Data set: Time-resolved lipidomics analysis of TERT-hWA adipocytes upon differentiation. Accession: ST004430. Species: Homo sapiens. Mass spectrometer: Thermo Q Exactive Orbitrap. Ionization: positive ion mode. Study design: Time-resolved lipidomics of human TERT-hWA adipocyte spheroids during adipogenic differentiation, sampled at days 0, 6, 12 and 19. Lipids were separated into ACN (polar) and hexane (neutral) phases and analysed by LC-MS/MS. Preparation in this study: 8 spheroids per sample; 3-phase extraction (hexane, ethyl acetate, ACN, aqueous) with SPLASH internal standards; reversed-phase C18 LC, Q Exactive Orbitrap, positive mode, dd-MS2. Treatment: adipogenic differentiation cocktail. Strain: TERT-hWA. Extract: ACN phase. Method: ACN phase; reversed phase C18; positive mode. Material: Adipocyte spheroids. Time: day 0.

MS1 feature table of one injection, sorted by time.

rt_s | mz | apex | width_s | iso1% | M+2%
1869 | 405.2640 | 4.8e4 | 13 | - | -
1871 | 353.1940 | 6.4e4 | 140 | - | -
1871 | 628.1938 | 5.6e4 | 71 | - | -
1877 | 341.1945 | 9.0e4 | 780 | - | -
1877 | 253.1050 | 7.3e4 | 513 | - | -
1877 | 538.8004 | 5.6e4 | 34 | - | -
1879 | 251.2006 | 1.4e5 | 659 | - | -
1879 | 355.1732 | 7.1e4 | 180 | - | -
1879 | 371.1014 | 6.3e4 | 77 | - | -
1879 | 252.0506 | 5.8e4 | 69 | - | -
1879 | 364.1753 | 5.8e4 | 19 | - | -
1879 | 646.4598 | 5.1e4 | 32 | - | -
1882 | 352.2482 | 1.4e5 | 452 | - | -
1882 | 682.8070 | 1.1e5 | 233 | - | -
1882 | 327.3819 | 6.3e4 | 225 | - | -
1885 | 384.2081 | 1.5e5 | 1172 | - | -
1885 | 505.8636 | 1.4e5 | 307 | - | -
1885 | 548.8290 | 1.3e5 | 201 | - | -
1885 | 279.1942 | 6.3e4 | 93 | - | -
1885 | 585.4497 | 5.8e4 | 50 | - | -
1885 | 738.8258 | 5.7e4 | 74 | - | -
1885 | 524.8344 | 5.2e4 | 42 | - | -
1887 | 253.1419 | 1.2e5 | 767 | - | -
1887 | 279.1209 | 8.1e4 | 632 | - | -
1887 | 258.1704 | 7.9e4 | 177 | - | -
1887 | 702.5369 | 6.9e4 | 534 | - | -
1887 | 761.2214 | 6.4e4 | 71 | - | -
1887 | 365.1937 | 5.9e4 | 53 | - | -
1887 | 416.3742 | 5.9e4 | 74 | - | -
1890 | 391.1076 | 1.3e5 | 1042 | - | -
1890 | 385.1841 | 1.3e5 | 839 | - | -
1890 | 628.5001 | 1.1e5 | 882 | - | -
1890 | 260.1940 | 9.2e4 | 587 | - | -
1890 | 478.9272 | 5.9e4 | 74 | - | -
1890 | 409.2204 | 5.0e4 | 21 | - | -
1892 | 251.1264 | 1.5e5 | 704 | - | -
1892 | 497.3980 | 8.6e4 | 354 | - | -
1892 | 684.8040 | 7.8e4 | 161 | - | -
1892 | 290.9526 | 6.0e4 | 16 | - | -
1892 | 280.1756 | 5.9e4 | 37 | - | -
1892 | 568.3251 | 5.4e4 | 63 | - | -
1895 | 295.9427 | 5.8e4 | 32 | - | -
1895 | 402.3580 | 5.7e4 | 63 | - | -
1895 | 405.2641 | 4.9e4 | 21 | - | -
1898 | 331.2234 | 1.1e5 | 1071 | - | -
1898 | 497.4250 | 9.2e4 | 815 | - | -
1898 | 751.5628 | 5.7e4 | 79 | - | -
1898 | 341.2670 | 4.9e4 | 32 | - | -
1900 | 397.1840 | 8.9e4 | 794 | - | -
1900 | 563.8222 | 6.4e4 | 56 | - | -
1903 | 301.9883 | 7.4e4 | 256 | - | -
1903 | 353.2302 | 5.5e4 | 48 | - | -
1906 | 283.1155 | 1.3e5 | 574 | - | -
1906 | 455.3140 | 7.6e4 | 293 | - | -
1906 | 307.1520 | 5.8e4 | 37 | - | -
1908 | 267.1580 | 1.3e5 | 826 | - | -
1908 | 513.3717 | 7.2e4 | 278 | - | -
1908 | 806.8122 | 4.7e4 | 21 | - | -
1911 | 306.9435 | 1.3e5 | 370 | - | -
1911 | 602.8506 | 1.1e5 | 270 | - | -
1911 | 337.2351 | 9.2e4 | 981 | - | -
1911 | 353.1575 | 8.1e4 | 706 | - | -
1911 | 462.1471 | 7.2e4 | 66 | - | -
1911 | 531.4777 | 7.1e4 | 61 | - | -
1911 | 377.2691 | 6.7e4 | 63 | - | -
1911 | 498.4008 | 6.7e4 | 66 | - | -
1911 | 300.1810 | 6.3e4 | 174 | - | -
1911 | 367.2102 | 5.5e4 | 42 | - | -
1914 | 268.1992 | 5.3e4 | 40 | - | -
1914 | 306.2641 | 4.8e4 | 26 | - | -
1916 | 337.1625 | 8.3e4 | 595 | - | -
1916 | 273.1390 | 5.6e4 | 21 | - | -
1922 | 311.2561 | 1.3e5 | 1207 | - | -
1922 | 293.1730 | 1.3e5 | 706 | - | -
1922 | 286.9075 | 1.2e5 | 1028 | - | -
1922 | 571.4618 | 1.1e5 | 946 | - | -
1922 | 309.1677 | 9.9e4 | 704 | - | -
1922 | 267.2686 | 6.9e4 | 37 | - | -
1922 | 738.8257 | 6.7e4 | 48 | - | -
1922 | 441.2105 | 6.4e4 | 124 | - | -
1922 | 400.8847 | 6.1e4 | 69 | - | -
1922 | 310.2003 | 6.1e4 | 26 | - | -
1922 | 752.7914 | 5.9e4 | 132 | - | -
1922 | 697.8535 | 5.1e4 | 19 | - | -
1924 | 389.1124 | 6.5e4 | 40 | - | -
1927 | 277.1780 | 7.4e4 | 1018 | - | -
1927 | 601.4723 | 6.9e4 | 63 | - | -
1927 | 352.2340 | 6.5e4 | 145 | - | -
1927 | 477.3334 | 6.1e4 | 50 | - | -
1927 | 803.5445 | 5.6e4 | 42 | - | -
1927 | 536.8033 | 5.2e4 | 32 | - | -
1927 | 334.2952 | 5.0e4 | 26 | - | -
1927 | 606.7876 | 4.7e4 | 13 | - | -
1930 | 299.1470 | 1.6e5 | 706 | - | -
1930 | 480.8413 | 1.5e5 | 1264 | - | -
1930 | 478.1788 | 1.0e5 | 420 | - | -
1930 | 616.8162 | 9.8e4 | 211 | - | -
1930 | 777.8128 | 8.4e4 | 148 | - | -
1930 | 374.3269 | 7.3e4 | 101 | - | -
1930 | 330.2641 | 7.1e4 | 42 | - | -
1930 | 301.1635 | 6.8e4 | 362 | - | -
1930 | 349.2370 | 6.7e4 | 56 | - | -
1930 | 560.5215 | 6.2e4 | 26 | - | -
1932 | 333.3001 | 1.0e5 | 794 | - | -
1932 | 750.7942 | 9.8e4 | 217 | - | -
1932 | 672.5261 | 6.1e4 | 256 | - | -
1932 | 348.2021 | 5.8e4 | 45 | - | -
1932 | 276.1446 | 5.4e4 | 26 | - | -
1932 | 323.1823 | 5.2e4 | 32 | - | -
1932 | 263.1633 | 4.8e4 | 26 | - | -
1935 | 527.4356 | 1.4e5 | 1111 | - | -
1935 | 309.1313 | 1.0e5 | 842 | - | -
1935 | 387.1359 | 6.1e4 | 53 | - | -
1935 | 568.3251 | 6.1e4 | 24 | - | -
1937 | 688.5214 | 4.8e4 | 21 | - | -
1937 | 297.2791 | 4.7e4 | 13 | - | -
1940 | 369.1890 | 1.2e5 | 836 | - | -
1940 | 641.8383 | 9.6e4 | 230 | - | -
1940 | 456.2302 | 6.0e4 | 50 | - | -
1940 | 538.1459 | 6.0e4 | 95 | - | -
1940 | 585.4504 | 5.4e4 | 32 | - | -
1940 | 257.2114 | 5.2e4 | 26 | - | -
1943 | 284.9935 | 1.3e5 | 333 | - | -
1943 | 644.4953 | 1.1e5 | 701 | - | -
1943 | 352.9834 | 1.1e5 | 632 | - | -
1943 | 335.1748 | 9.4e4 | 887 | - | -
1943 | 493.8942 | 5.9e4 | 16 | - | -
1943 | 309.2839 | 5.5e4 | 48 | - | -
1943 | 305.1721 | 5.1e4 | 29 | - | -
1945 | 567.3219 | 1.5e5 | 844 | - | -
1945 | 709.8258 | 7.8e4 | 182 | - | -
1945 | 344.0350 | 6.5e4 | 50 | - | -
1945 | 421.8887 | 6.0e4 | 24 | - | -
1945 | 555.1773 | 6.0e4 | 53 | - | -
1945 | 304.2123 | 5.6e4 | 53 | - | -
1945 | 346.0320 | 5.5e4 | 116 | - | -
1948 | 349.0604 | 1.7e5 | 892 | - | -
1948 | 308.9405 | 1.2e5 | 394 | - | -
1948 | 588.5531 | 6.4e4 | 127 | - | -
1948 | 818.7812 | 6.2e4 | 145 | - | -
1948 | 273.1391 | 6.0e4 | 13 | - | -
1948 | 291.1568 | 5.6e4 | 13 | - | -
1951 | 573.8509 | 1.2e5 | 222 | - | -
1951 | 368.2924 | 9.4e4 | 478 | - | -
1951 | 388.2547 | 8.5e4 | 884 | - | -
1953 | 261.1102 | 1.5e5 | 1148 | - | -
1953 | 295.1519 | 1.4e5 | 672 | - | -
1953 | 344.2280 | 1.3e5 | 821 | - | -
1953 | 265.1050 | 7.3e4 | 143 | - | -
1953 | 624.9313 | 6.2e4 | 16 | - | -
1953 | 416.3741 | 5.0e4 | 13 | - | -
1956 | 787.8411 | 1.6e5 | 19 | - | -
1956 | 629.8634 | 1.5e5 | 19 | - | -
1956 | 1032.7726 | 1.5e5 | 8 | - | -
1956 | 313.2357 | 1.5e5 | 359 | - | -
1956 | 345.8978 | 1.5e5 | 16 | - | -
1956 | 719.8543 | 1.4e5 | 26 | - | -
1956 | 457.2778 | 1.4e5 | 61 | - | -
1956 | 762.8202 | 1.4e5 | 16 | - | -
1956 | 355.2813 | 1.3e5 | 45 | - | -
1956 | 694.8329 | 1.3e5 | 34 | - | -
1956 | 399.3086 | 1.2e5 | 98 | - | -
1956 | 748.8541 | 1.2e5 | 16 | - | -
1956 | 259.1528 | 1.1e5 | 296 | - | -
1956 | 420.9686 | 1.1e5 | 238 | - | -
1956 | 481.8730 | 1.1e5 | 13 | - | -
1956 | 443.3349 | 1.1e5 | 95 | - | -
1956 | 1100.7569 | 1.0e5 | 11 | - | -
1956 | 855.8272 | 1.0e5 | 13 | - | -
1956 | 830.8089 | 1.0e5 | 13 | - | -
1956 | 898.7969 | 9.0e4 | 13 | - | -
1956 | 816.8427 | 9.0e4 | 16 | - | -
1956 | 556.9441 | 8.4e4 | 177 | - | -
1956 | 884.8297 | 8.2e4 | 13 | - | -
1956 | 966.7836 | 8.2e4 | 13 | - | -
1956 | 271.1897 | 8.1e4 | 991 | - | -
1956 | 269.0746 | 7.0e4 | 141 | - | -
1956 | 429.3195 | 6.9e4 | 11 | - | -
1959 | 1043.3035 | 1.6e5 | 8 | 162 | -
1959 | 710.8511 | 1.6e5 | 11 | - | -
1959 | 257.1365 | 1.5e5 | 56 | - | -
1959 | 948.8082 | 1.5e5 | 13 | 86 | -
1959 | 676.8577 | 1.4e5 | 11 | - | -
1959 | 413.8853 | 1.4e5 | 13 | - | -
1959 | 261.1311 | 1.2e5 | 40 | - | -
1959 | 270.9780 | 1.2e5 | 13 | - | -
1959 | 358.2508 | 1.1e5 | 13 | - | -
1959 | 1145.2848 | 1.1e5 | 8 | - | -
1959 | 881.3253 | 1.0e5 | 11 | - | -
1959 | 315.1787 | 1.0e5 | 635 | - | -
1959 | 334.2227 | 9.8e4 | 16 | - | -
1959 | 284.3314 | 9.6e4 | 19 | - | -
1959 | 331.2104 | 7.5e4 | 11 | - | -
1959 | 672.8545 | 6.4e4 | 11 | - | -
1961 | 912.7821 | 1.7e5 | 16 | - | -
1961 | 807.8224 | 1.6e5 | 13 | 35 | -
1961 | 705.8417 | 1.6e5 | 11 | - | -
1961 | 914.8149 | 1.6e5 | 13 | 57 | -
1961 | 841.8160 | 1.5e5 | 13 | - | -
1961 | 773.8290 | 1.5e5 | 13 | - | -
